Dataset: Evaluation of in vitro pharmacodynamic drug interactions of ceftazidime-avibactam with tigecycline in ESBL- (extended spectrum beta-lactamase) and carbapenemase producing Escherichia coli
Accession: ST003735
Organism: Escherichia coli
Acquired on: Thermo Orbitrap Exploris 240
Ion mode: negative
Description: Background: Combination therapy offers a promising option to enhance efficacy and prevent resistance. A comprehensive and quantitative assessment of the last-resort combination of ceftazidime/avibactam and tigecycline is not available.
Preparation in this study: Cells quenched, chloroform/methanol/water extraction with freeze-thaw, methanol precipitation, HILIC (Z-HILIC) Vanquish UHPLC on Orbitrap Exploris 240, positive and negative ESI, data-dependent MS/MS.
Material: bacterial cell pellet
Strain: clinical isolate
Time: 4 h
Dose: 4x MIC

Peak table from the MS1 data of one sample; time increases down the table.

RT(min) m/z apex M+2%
3.35 163.063 9.3e4 -
3.35 198.079 8.6e4 -
3.35 203.940 7.8e4 -
3.40 155.002 4.5e5 -
3.40 131.035 2.8e5 -
3.42 73.030 1.1e6 -
3.42 156.991 3.3e5 -
3.43 61.018 2.0e6 -
3.43 116.929 2.2e5 -
3.45 61.018 2.0e6 -
3.46 275.104 1.1e5 -
3.47 61.018 1.9e6 -
3.49 83.025 8.9e5 -
3.49 91.030 3.1e5 -
3.49 145.052 2.4e5 -
3.49 132.057 1.9e5 -
3.49 130.041 1.6e5 -
3.49 157.052 1.3e5 -
3.49 171.068 1.3e5 -
3.49 131.036 1.3e5 -
3.49 159.068 1.2e5 -
3.49 186.079 1.1e5 -
3.49 147.068 7.9e4 -
3.51 172.958 1.6e5 -
3.53 167.837 3.1e5 -
3.54 61.018 2.0e6 -
3.54 196.994 7.5e4 -
3.55 232.925 1.2e5 -
3.56 131.036 9.1e4 -
3.57 151.026 1.7e6 -
3.58 61.018 2.0e6 -
3.58 65.015 8.0e5 -
3.59 73.030 1.1e6 -
3.60 159.068 8.1e4 -
3.62 136.863 1.2e5 -
3.64 60.017 9.2e4 -
3.66 136.863 9.7e4 -
3.70 106.041 2.1e6 -
3.73 108.020 2.6e5 -
3.73 66.010 1.7e5 -
3.73 105.046 1.1e5 -
3.73 159.068 1.0e5 -
3.73 136.052 1.0e5 -
3.73 90.010 9.8e4 -
3.73 150.067 8.8e4 -
3.73 151.051 8.1e4 -
3.73 116.025 8.1e4 -
3.74 304.115 1.4e5 -
3.75 241.119 1.2e6 2
3.75 179.035 7.8e4 -
3.76 73.030 1.1e6 -
3.77 83.025 1.1e6 -
3.77 65.015 9.3e5 -
3.77 109.041 4.0e5 -
3.77 91.030 3.3e5 -
3.77 107.036 2.6e5 -
3.77 124.052 2.3e5 -
3.77 68.014 2.2e5 -
3.77 145.052 2.1e5 -
3.77 132.057 2.1e5 -
3.77 92.025 1.7e5 -
3.77 133.052 1.5e5 -
3.77 120.057 1.4e5 -
3.77 130.041 1.3e5 -
3.77 131.036 1.2e5 -
3.77 159.068 1.1e5 -
3.77 118.041 1.1e5 -
3.77 163.063 1.1e5 -
3.77 82.030 1.0e5 -
3.77 65.999 1.0e5 -
3.77 110.036 9.3e4 -
3.77 121.052 8.4e4 -
3.77 148.052 8.3e4 -
3.77 138.067 8.2e4 -
3.77 134.036 8.2e4 -
3.77 123.056 8.1e4 -
3.77 122.036 7.5e4 -
3.78 155.002 4.7e5 -
3.78 171.068 2.0e5 -
3.78 157.052 1.4e5 -
3.78 186.079 1.4e5 -
3.78 198.079 9.6e4 -
3.78 213.089 8.9e4 -
3.78 172.063 8.4e4 -
3.78 173.083 7.9e4 -
3.78 225.089 7.6e4 -
3.79 214.022 4.4e5 -
3.79 152.023 1.7e5 -
3.80 170.092 6.6e5 -
3.80 341.016 2.4e5 9
3.80 179.038 1.3e5 -
3.80 248.925 1.0e5 -
3.81 61.018 2.0e6 -
3.81 325.042 5.8e5 -
3.86 61.018 2.1e6 -
3.87 250.951 2.0e5 -
3.88 236.004 3.0e5 -
3.89 136.863 1.2e5 -
3.90 348.160 8.6e4 -
3.93 61.018 2.0e6 -
3.93 73.030 1.1e6 -
3.93 155.002 4.8e5 -
3.95 149.046 1.1e5 -
3.95 136.863 1.0e5 -
3.98 65.015 5.4e5 -
3.98 107.036 2.3e5 -
3.98 145.052 1.9e5 -
3.98 132.057 1.5e5 -
3.98 107.044 1.5e5 -
3.98 130.041 1.1e5 -
3.98 118.041 9.8e4 -
3.98 159.068 9.0e4 -
3.98 133.052 8.8e4 -
4.01 146.966 6.8e5 -
4.01 117.056 1.0e5 -
4.02 326.209 7.8e4 -
4.04 61.018 2.1e6 -
4.05 106.041 2.1e6 -
4.06 87.009 3.1e5 -
4.06 316.188 1.2e5 -
4.09 194.906 2.5e5 -
4.12 61.018 2.0e6 -
4.13 106.041 1.2e6 -
4.13 155.002 4.5e5 -
4.13 147.066 1.0e5 -
4.14 87.009 3.6e5 -
4.15 61.018 2.0e6 -
4.18 61.018 2.0e6 -
4.19 283.068 4.1e5 -
4.20 61.018 2.1e6 -
4.21 121.030 8.8e4 -
4.24 130.041 1.1e5 -
4.24 131.036 7.9e4 -
4.25 65.015 5.6e5 -
4.27 83.025 8.4e5 -
4.27 73.030 8.0e5 -
4.27 118.041 8.9e4 -
4.30 155.002 4.4e5 -
4.33 65.015 6.7e5 -
4.33 107.036 2.1e5 -
4.33 145.052 2.0e5 -
4.33 107.045 1.5e5 -
4.33 163.063 1.1e5 -
4.33 159.068 9.0e4 -
4.34 171.068 1.4e5 -
4.34 157.052 1.0e5 -
4.34 186.079 9.2e4 -
4.36 132.868 4.4e5 -
4.36 164.072 2.6e5 -
4.36 136.863 1.1e5 -
4.37 330.069 4.7e5 -
4.37 303.050 1.6e5 38
4.37 179.038 1.2e5 -
4.37 320.085 1.1e5 -
4.38 365.051 1.1e5 -
4.38 352.051 9.1e4 -
4.40 137.105 1.3e6 -
4.40 107.036 1.9e5 -
4.40 349.077 1.7e5 -
4.40 145.052 1.6e5 -
4.40 132.057 1.4e5 -
4.40 535.154 1.3e5 -
4.40 130.041 1.0e5 -
4.40 163.063 8.9e4 -
4.40 159.068 8.6e4 -
4.40 186.079 8.6e4 -
4.40 131.036 7.9e4 -
4.41 73.030 5.2e5 -
4.43 145.052 1.2e5 -
4.44 169.089 1.4e5 -
4.44 136.863 1.1e5 -
4.48 61.018 2.1e6 -
4.48 106.041 1.4e6 -
4.51 61.018 2.0e6 -
4.51 155.002 3.7e5 -
4.52 83.025 7.7e5 -
4.52 65.015 5.9e5 -
4.52 107.036 1.5e5 -
4.52 145.052 1.2e5 -
4.52 107.044 1.1e5 -
4.52 132.057 1.1e5 -
4.52 133.052 8.9e4 -
4.54 137.105 1.6e6 -
4.55 130.087 3.7e5 -
4.55 241.119 1.7e5 -
4.56 261.124 3.7e5 -
4.58 61.018 2.1e6 -
4.58 156.991 3.5e5 -
4.59 259.076 1.6e5 -
4.59 124.052 1.5e5 -
4.59 107.036 1.5e5 -
4.59 107.044 1.3e5 -
4.59 145.052 1.2e5 -
4.59 132.057 1.2e5 -
4.59 130.041 1.0e5 -
4.59 118.041 9.0e4 -
4.59 65.999 7.7e4 -
4.61 137.105 1.8e6 -
4.65 155.002 3.2e5 -
4.67 180.924 1.4e5 -
